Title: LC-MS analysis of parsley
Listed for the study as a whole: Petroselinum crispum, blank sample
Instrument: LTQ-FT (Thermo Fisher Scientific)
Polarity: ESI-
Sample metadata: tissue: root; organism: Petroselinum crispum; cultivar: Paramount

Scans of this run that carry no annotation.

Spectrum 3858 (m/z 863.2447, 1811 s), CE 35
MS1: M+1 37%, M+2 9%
- large: 431.1835
- small: 432.2479

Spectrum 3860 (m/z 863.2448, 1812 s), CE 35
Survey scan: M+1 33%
- large: 431.2771
- small: 543.2883 / 729.4133

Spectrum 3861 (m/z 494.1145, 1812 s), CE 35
- large: 431.1730
- small: 356.2603 / 363.3104 / 405.3738 / 432.0615 / 447.2107 / 449.2757 / 475.2394 / 476.0499

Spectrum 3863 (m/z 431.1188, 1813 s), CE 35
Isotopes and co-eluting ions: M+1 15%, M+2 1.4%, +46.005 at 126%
- large: 136.9237 / 168.0018 / 301.0817 / 415.2657
- small: 138.0274 / 149.9020 / 167.0142 / 169.0548 / 178.9669 / 223.0141 / 239.1414 / 257.0856 / 283.2116 / 299.0930 / 300.1479 / 303.1953 / 338.1580 / 389.2669

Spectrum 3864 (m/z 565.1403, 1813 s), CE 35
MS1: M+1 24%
- large: 357.1746 / 545.3452 / 547.4063
- small: 373.2140 / 401.7507 / 459.3079 / 462.2294 / 469.2030 / 486.8629 / 505.4595 / 517.6057 / 518.9511 / 519.6609 / 520.8018 / 521.4820 / 534.4604 / 535.2975 / 546.4661

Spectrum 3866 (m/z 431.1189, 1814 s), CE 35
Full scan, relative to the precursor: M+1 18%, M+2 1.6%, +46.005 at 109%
- large: 167.9785 / 257.1192 / 301.1154 / 415.1663
- small: 137.0191 / 138.0411 / 149.9466 / 167.1522 / 168.9715 / 179.0075 / 223.1260 / 239.2161 / 283.1806 / 299.1867 / 300.2079 / 338.2527 / 343.2608 / 389.2015

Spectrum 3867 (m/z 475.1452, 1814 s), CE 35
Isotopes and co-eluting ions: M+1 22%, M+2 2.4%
- large: 415.2213 / 457.2150
- small: 157.0304 / 160.8904 / 173.0951 / 174.9546 / 190.9505 / 215.0020 / 299.2069 / 337.0015 / 339.3053 / 357.1584 / 359.2687 / 369.3783 / 387.1571 / 395.0865 / 413.2836 / 439.1791

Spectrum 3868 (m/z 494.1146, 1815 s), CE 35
- large: 431.2352 / 475.3667
- small: 145.0559 / 256.9568 / 275.0748 / 293.1955 / 309.1801 / 334.8252 / 363.1661 / 381.1847 / 399.1362 / 405.2513 / 447.1556 / 448.2084 / 449.3156 / 452.1648 / 462.1361 / 476.4310

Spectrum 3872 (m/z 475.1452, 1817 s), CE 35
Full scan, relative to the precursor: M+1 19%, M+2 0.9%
- large: 299.1916 / 413.1367 / 415.2245 / 457.2296
- small: 157.0083 / 173.0519 / 174.9662 / 179.0448 / 215.0949 / 281.2395 / 339.1705 / 357.3256 / 369.1711 / 387.2752 / 395.2004 / 429.2796 / 431.0338 / 439.1335

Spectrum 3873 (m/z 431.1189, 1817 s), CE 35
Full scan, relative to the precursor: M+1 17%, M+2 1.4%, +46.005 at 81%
- large: 168.0059 / 257.0602 / 301.1032 / 415.1898
- small: 124.9806 / 137.0395 / 138.0073 / 149.9265 / 167.0586 / 169.0167 / 179.0405 / 223.0217 / 239.0490 / 283.1288 / 299.1951 / 338.2882 / 343.3332 / 389.2860

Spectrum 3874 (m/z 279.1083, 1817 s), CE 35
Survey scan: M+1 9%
- large: 116.9417
- small: 88.9273 / 100.9743 / 113.0063 / 119.0149 / 130.9091 / 143.0299 / 158.9963 / 233.0595 / 260.9553

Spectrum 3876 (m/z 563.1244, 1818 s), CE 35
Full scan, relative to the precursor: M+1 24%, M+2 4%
- large: 519.2485
- small: 355.2220 / 362.2925 / 400.9695 / 431.1151 / 469.2525 / 515.2891 / 516.9902 / 544.8828

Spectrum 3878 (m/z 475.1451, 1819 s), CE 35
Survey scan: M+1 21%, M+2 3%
- large: 415.2398 / 457.2108
- small: 149.0111 / 154.9854 / 156.9931 / 173.0984 / 174.8577 / 193.1564 / 215.0329 / 251.1667 / 299.1309 / 337.0742 / 339.2307 / 359.1665 / 395.1657 / 413.2488 / 428.9221 / 439.2785

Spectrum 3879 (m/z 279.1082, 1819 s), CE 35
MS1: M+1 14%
- large: 117.0273
- small: 88.9329 / 100.8687 / 112.9821 / 118.9512 / 143.0056 / 158.9982 / 179.0797

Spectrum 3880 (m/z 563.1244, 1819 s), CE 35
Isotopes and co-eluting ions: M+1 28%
- large: 519.2022
- small: 355.1696 / 413.2353 / 431.3360 / 517.0615 / 545.3383

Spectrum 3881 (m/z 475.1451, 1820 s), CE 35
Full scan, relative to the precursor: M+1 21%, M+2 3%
- large: 415.2084 / 457.2190 / 458.1839
- small: 156.9277 / 173.0934 / 174.9606 / 191.0233 / 215.0871 / 299.1658 / 300.2685 / 337.2670 / 357.2998 / 359.2994 / 360.3646 / 369.3208 / 413.2929 / 416.2043 / 439.2279

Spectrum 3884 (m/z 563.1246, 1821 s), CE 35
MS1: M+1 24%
- large: 355.1537 / 519.2994
- small: 503.1434 / 516.9436 / 545.2234

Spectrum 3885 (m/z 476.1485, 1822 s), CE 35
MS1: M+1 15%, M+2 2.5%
- large: 415.2015 / 457.2297
- small: 157.0008 / 172.9654 / 174.8925 / 215.0113 / 299.2620 / 337.0591 / 339.3618 / 357.1816 / 359.1600 / 369.2418 / 395.2096 / 413.2520 / 416.3125 / 439.1999 / 440.1847 / 458.2558

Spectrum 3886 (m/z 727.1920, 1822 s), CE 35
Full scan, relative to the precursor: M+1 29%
- large: 709.2800
- small: 303.1866 / 321.0989 / 387.1708 / 405.0253 / 565.4053 / 623.1780 / 685.2051

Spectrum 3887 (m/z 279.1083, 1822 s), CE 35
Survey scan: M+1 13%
- large: 117.0319
- small: 88.9697 / 100.8948 / 113.1276 / 119.0562 / 143.0337 / 158.9829 / 178.8443 / 233.1079 / 234.8848 / 261.0165

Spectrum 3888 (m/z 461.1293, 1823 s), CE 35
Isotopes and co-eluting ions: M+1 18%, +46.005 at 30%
- large: 167.0487 / 403.2842
- small: 151.8114 / 153.0162 / 160.9841 / 208.9390 / 271.2427 / 297.1622 / 299.2374 / 329.2047 / 341.2067 / 402.2925 / 417.2684 / 443.3102

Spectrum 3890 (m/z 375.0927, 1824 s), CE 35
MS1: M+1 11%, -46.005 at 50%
- large: 329.1658
- small: 150.9902 / 211.1998 / 213.0891 / 244.0677 / 315.1421 / 338.9945 / 353.1634 / 357.2025 / 360.3752

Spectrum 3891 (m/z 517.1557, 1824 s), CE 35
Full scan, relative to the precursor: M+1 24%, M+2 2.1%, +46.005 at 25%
- large: 179.0495 / 337.1874
- small: 146.0606 / 156.9415 / 161.1315 / 163.8188 / 198.8250 / 217.0576 / 258.9254 / 277.0633 / 319.1752 / 339.1288 / 355.1215 / 383.0434 / 397.3384 / 471.2470 / 473.2541 / 499.3058

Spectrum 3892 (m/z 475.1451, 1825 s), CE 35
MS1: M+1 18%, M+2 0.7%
- large: 174.9065 / 415.2702 / 457.2115 / 458.2925
- small: 156.9774 / 173.0417 / 179.0806 / 214.9220 / 299.1439 / 357.2310 / 359.3658 / 369.2348 / 395.3579 / 396.2709 / 413.1970 / 416.2350 / 431.1645 / 439.3459

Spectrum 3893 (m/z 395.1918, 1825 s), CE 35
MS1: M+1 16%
- large: 349.2753
- small: 215.2086 / 233.2727 / 240.8938 / 275.1997 / 279.2386 / 335.2064 / 377.2860

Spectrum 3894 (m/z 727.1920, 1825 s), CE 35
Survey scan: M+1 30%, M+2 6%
- large: 709.2585
- small: 303.0738 / 321.1273 / 387.0516 / 405.1262 / 521.1851 / 623.1882 / 682.7376 / 708.6536

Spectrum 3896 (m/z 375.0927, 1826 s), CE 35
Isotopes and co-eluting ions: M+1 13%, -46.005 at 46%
- large: 329.1783
- small: 339.2538 / 357.1325

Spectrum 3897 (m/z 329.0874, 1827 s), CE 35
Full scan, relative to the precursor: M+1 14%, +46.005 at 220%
- large: 166.9771
- small: 152.0585

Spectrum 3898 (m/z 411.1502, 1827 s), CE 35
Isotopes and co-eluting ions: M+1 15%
- large: 174.9204 / 235.1454 / 241.0901 / 279.2701 / 349.1906 / 351.3275 / 365.1956 / 393.3124
- small: 129.0642 / 157.0317 / 161.0498 / 169.0878 / 293.1971 / 331.2224 / 347.2420 / 364.3708 / 367.1903 / 375.2196

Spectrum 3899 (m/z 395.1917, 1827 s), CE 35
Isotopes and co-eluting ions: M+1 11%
- large: 349.2752
- small: 161.1401 / 178.9680 / 215.0304 / 233.1409 / 256.9835 / 279.1907 / 305.2664 / 315.3102 / 335.2320 / 351.1057 / 375.3200 / 377.1339

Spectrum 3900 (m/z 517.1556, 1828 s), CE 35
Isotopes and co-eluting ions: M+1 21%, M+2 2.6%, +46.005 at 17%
- large: 179.0816 / 337.2182
- small: 146.0958 / 157.0871 / 160.9273 / 163.1445 / 164.0766 / 175.0322 / 216.9617 / 259.2885 / 277.0397 / 319.1999 / 355.0883 / 453.4816 / 471.0296 / 473.2077 / 490.5226 / 499.1526

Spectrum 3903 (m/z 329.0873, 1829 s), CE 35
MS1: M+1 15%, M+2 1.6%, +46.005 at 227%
- large: 166.9647
- small: 152.0683

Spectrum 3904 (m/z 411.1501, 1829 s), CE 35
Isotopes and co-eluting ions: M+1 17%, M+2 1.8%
- large: 160.9277 / 174.9694 / 235.1555 / 349.1927 / 351.2589 / 393.2273
- small: 143.0325 / 156.9876 / 168.9871 / 217.2081 / 240.9130 / 279.0627 / 293.2812 / 305.0450 / 331.4125 / 337.2645 / 367.1930 / 375.3116

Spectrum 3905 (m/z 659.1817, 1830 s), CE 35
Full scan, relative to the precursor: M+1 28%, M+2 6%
- large: 329.1260 / 497.2859
- small: 335.1879 / 341.0802 / 641.3386

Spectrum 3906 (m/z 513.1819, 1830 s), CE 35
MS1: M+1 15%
- large: 291.1272 / 351.1710
- small: 189.1053 / 231.1982 / 261.1469 / 373.1454 / 374.1906 / 375.1146 / 495.2914

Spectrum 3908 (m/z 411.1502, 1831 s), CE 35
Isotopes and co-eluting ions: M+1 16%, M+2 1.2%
- large: 174.9653 / 235.0648 / 351.2627 / 393.1853
- small: 156.9796 / 161.0033 / 169.1206 / 172.1566 / 240.9377 / 275.1296 / 293.0733 / 331.2073 / 349.2330 / 365.2570 / 375.2984

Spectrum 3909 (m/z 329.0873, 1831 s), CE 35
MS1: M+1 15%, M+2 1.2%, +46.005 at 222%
- large: 166.9854
- small: 151.9791

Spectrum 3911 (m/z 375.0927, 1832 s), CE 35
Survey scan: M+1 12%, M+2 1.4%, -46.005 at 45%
- large: 330.1938
- small: 147.0785 / 151.0128 / 156.0109 / 190.0079 / 230.1082 / 242.2048 / 288.1791 / 290.1274 / 304.3250 / 329.2323 / 332.0876 / 337.9889 / 340.2297 / 356.0503

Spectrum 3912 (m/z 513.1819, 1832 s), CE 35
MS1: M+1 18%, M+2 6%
- large: 291.2293 / 351.2026
- small: 189.1452 / 231.1531 / 261.1081 / 373.2375 / 375.2247 / 467.3418

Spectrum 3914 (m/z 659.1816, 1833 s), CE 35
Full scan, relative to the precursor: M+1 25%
- large: 329.0908
- small: 497.2616

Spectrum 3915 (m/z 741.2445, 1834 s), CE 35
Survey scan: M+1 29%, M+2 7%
- large: 329.1236 / 411.1866 / 697.1091 / 723.1716
- small: 225.2420 / 307.0364 / 346.9475 / 411.7985 / 567.2103 / 573.3873 / 590.2925 / 601.2460 / 610.5530 / 646.6459 / 679.2834 / 694.9233 / 723.8514 / 726.3973

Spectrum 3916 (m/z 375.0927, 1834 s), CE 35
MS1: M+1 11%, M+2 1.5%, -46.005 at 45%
- large: 330.2182
- small: 173.0699 / 231.2221 / 284.1779 / 289.0704 / 289.7876 / 297.3304 / 311.2363 / 315.1918 / 327.0939 / 331.7609 / 332.4033 / 341.3969 / 346.6790 / 358.3935

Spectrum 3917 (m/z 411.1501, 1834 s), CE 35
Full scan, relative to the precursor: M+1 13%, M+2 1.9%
- large: 157.0188 / 175.0450 / 235.1026 / 236.0685 / 349.1620 / 351.2578 / 352.2784 / 393.2141 / 394.3182
- small: 128.9112 / 160.8694 / 162.0196 / 275.0016 / 293.2921 / 331.2506 / 337.1509 / 350.4228 / 375.1925

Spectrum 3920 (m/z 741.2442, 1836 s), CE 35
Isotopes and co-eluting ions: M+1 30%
- large: 329.0857 / 411.4084 / 679.1444 / 697.3945
- small: 249.2844 / 279.1457 / 311.0776 / 427.3568 / 499.2183 / 526.0136 / 543.3835 / 565.2431 / 572.9324 / 609.3991 / 611.2479 / 619.3231 / 695.2933 / 723.1665

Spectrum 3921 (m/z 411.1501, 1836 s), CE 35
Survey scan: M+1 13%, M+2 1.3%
- large: 174.9438 / 235.0943 / 349.2052 / 351.2005 / 393.2253 / 394.2757
- small: 128.9900 / 156.9315 / 161.0465 / 236.1297 / 240.8953 / 275.0547 / 279.0257 / 293.2358 / 294.3239 / 350.3626 / 352.2381 / 375.3503

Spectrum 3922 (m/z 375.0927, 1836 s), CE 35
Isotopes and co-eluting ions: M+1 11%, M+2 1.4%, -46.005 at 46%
- large: 330.1503
- small: 147.1453 / 152.9827 / 196.1658 / 214.0574 / 214.8945 / 222.0761 / 224.0685 / 256.1170 / 258.2206 / 274.1216 / 289.1292 / 328.9525 / 331.1465 / 332.2188 / 358.2992 / 360.9449 / 366.2195

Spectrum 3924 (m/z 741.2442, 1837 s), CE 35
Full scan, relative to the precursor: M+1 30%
- large: 411.2265 / 412.3816 / 578.2573 / 698.1631
- small: 329.0673 / 329.8954 / 428.3054 / 431.4225 / 466.0649 / 488.2414 / 505.3391 / 544.2914 / 579.9914 / 588.6443 / 679.1721 / 680.5621 / 724.4825 / 734.2636

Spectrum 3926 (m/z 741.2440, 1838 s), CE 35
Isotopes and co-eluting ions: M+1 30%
- large: 329.2672 / 411.2231 / 697.3824
- small: 397.2665 / 427.2988 / 473.3080 / 505.1628 / 521.1155 / 551.7235 / 573.1758 / 579.2512 / 591.4144 / 619.2398 / 653.1247 / 654.8035 / 704.8133 / 723.5829 / 724.3127

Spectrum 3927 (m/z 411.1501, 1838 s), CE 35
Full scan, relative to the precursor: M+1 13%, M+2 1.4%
- large: 157.0094 / 161.0051 / 174.8983 / 235.0928 / 349.2191 / 351.2061 / 352.2258 / 393.2625 / 394.2841
- small: 128.9682 / 131.0345 / 176.0530 / 236.1786 / 275.3356 / 293.2244 / 331.2629 / 350.2848 / 375.2790

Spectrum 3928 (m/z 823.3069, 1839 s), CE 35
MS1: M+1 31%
- large: 411.2864
- small: 455.4314 / 617.6602 / 806.6209

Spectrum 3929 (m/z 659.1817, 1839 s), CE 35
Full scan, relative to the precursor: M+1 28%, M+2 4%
- large: 329.1429 / 330.1219 / 498.3721
- small: 253.1149 / 334.9553 / 342.2972 / 359.8971 / 497.2211 / 524.4212 / 528.3873 / 614.1573 / 616.4678 / 623.8798 / 642.4906

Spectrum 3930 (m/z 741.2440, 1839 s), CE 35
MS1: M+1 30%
- large: 329.2033 / 411.3309 / 412.3228 / 427.1897 / 546.1255 / 566.2571 / 577.2200 / 698.4354 / 699.1649 / 724.1838
- small: 314.1449 / 456.0485 / 613.3975 / 620.3004 / 653.2487 / 679.2665 / 695.9475 / 712.8885

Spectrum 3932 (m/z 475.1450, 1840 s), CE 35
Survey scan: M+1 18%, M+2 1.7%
- large: 411.1826 / 415.2467 / 428.3473 / 429.1288 / 457.1907
- small: 173.1000 / 175.0083 / 214.9816 / 299.2616 / 339.2253 / 359.1989 / 369.2031 / 384.1112 / 395.2650 / 413.3716 / 430.1050 / 431.1681 / 439.2339

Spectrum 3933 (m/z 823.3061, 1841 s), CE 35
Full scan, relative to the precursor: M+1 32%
- large: 411.2484
- small: 399.3295 / 463.2971 / 493.6616 / 545.1918 / 573.2957 / 661.3139 / 804.3847

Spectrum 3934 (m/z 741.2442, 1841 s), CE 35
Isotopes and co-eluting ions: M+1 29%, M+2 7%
- large: 329.0401 / 411.1785 / 412.3638 / 427.2508 / 428.5034 / 586.6102 / 698.4097
- small: 217.8174 / 244.0029 / 330.4047 / 368.1077 / 555.9037 / 580.4293 / 589.7615 / 642.0443 / 656.4644 / 699.2574 / 724.4731

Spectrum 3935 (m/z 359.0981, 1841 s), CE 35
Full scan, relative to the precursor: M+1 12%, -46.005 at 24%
- large: 313.1457
- small: 197.1373

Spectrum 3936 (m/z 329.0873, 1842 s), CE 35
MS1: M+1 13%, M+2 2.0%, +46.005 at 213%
- large: 167.0059 / 168.0554
- small: 152.0550 / 153.0906

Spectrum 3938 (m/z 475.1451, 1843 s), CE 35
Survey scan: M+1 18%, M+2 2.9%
- large: 175.0064 / 411.2639 / 415.2996 / 428.2999 / 429.1115 / 430.2049 / 457.2776
- small: 157.1008 / 172.9934 / 299.1964 / 306.0245 / 359.3420 / 369.3873 / 384.2492 / 412.3647 / 413.3221 / 431.1500 / 439.3335

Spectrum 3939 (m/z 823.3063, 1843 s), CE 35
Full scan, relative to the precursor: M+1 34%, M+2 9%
- large: 411.2350
- small: 309.3799 / 359.1633 / 433.3690 / 485.2652 / 486.9106 / 527.3236 / 563.4958 / 621.3369 / 642.6328 / 659.6514 / 661.4963 / 713.4940 / 777.5317 / 803.1165

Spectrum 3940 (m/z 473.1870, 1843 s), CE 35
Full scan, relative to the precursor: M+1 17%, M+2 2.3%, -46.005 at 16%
- large: 427.2176
- small: 455.1753

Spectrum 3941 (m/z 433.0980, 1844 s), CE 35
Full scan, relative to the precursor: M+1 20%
- large: 257.0671 / 301.0888 / 415.1565
- small: 124.9023 / 149.8985 / 151.0999 / 167.0685 / 168.0914 / 169.0320 / 179.0671 / 223.0460 / 239.0307 / 283.1124 / 285.1165 / 303.1083 / 338.2411 / 343.2403 / 389.3717

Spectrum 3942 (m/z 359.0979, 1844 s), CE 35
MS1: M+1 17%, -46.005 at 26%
- large: 313.1446

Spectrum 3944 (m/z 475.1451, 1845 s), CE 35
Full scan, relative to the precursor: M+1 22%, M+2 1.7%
- large: 175.0763 / 299.2701 / 359.3511 / 412.9115 / 415.2592 / 428.3771 / 429.1910 / 457.3307
- small: 156.9246 / 173.0314 / 337.2986 / 369.1015 / 385.0196 / 395.1977 / 411.2483 / 427.1342 / 431.1872 / 439.2661

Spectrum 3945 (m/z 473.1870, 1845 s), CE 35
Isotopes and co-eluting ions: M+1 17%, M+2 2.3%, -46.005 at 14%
- large: 427.2069
- small: 429.3912

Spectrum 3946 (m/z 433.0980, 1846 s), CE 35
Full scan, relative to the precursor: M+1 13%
- large: 167.9794 / 301.0815 / 415.2407
- small: 150.0275 / 167.1126 / 169.0200 / 179.0617 / 205.0799 / 223.0104 / 239.1147 / 257.0950 / 283.1654 / 285.0961 / 297.1537 / 337.1371 / 343.2334 / 371.2953 / 389.1580

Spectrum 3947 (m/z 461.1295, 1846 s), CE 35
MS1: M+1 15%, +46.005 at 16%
- large: 337.2045 / 355.1947
- small: 152.0285 / 167.0540 / 193.0848 / 235.0820 / 329.2095 / 403.0932 / 415.0178

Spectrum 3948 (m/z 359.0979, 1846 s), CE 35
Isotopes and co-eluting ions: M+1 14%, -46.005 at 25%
- large: 313.1639
- small: 315.1874 / 341.3662

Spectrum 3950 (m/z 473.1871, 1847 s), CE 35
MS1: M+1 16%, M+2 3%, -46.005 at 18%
- large: 427.2607

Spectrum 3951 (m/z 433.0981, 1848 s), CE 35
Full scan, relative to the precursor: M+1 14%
- large: 167.9377 / 257.1313 / 301.1125 / 415.1491
- small: 150.0376 / 150.9805 / 166.9911 / 169.0713 / 179.1162 / 223.0957 / 239.1649 / 283.1359 / 285.1877 / 299.2179 / 343.0667 / 371.1832 / 389.2318 / 397.3180

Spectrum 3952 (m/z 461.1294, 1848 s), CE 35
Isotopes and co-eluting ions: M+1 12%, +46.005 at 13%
- large: 337.1967 / 355.1501
- small: 166.9705 / 193.0582 / 403.1031 / 443.1632

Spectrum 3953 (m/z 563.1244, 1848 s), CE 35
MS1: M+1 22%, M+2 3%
- large: 519.2687
- small: 544.6179 / 545.3155

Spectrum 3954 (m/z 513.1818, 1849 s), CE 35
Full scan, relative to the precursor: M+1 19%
- large: 351.2872
- small: 189.0861 / 231.1540 / 261.1532 / 291.2260 / 467.2977

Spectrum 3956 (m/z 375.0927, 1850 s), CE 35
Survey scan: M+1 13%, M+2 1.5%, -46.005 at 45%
- large: 329.1202

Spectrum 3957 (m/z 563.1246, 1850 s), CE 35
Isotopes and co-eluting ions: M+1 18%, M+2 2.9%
- large: 519.2114
- small: 225.0296 / 431.2922 / 433.2295 / 501.3989 / 517.2294 / 533.6263
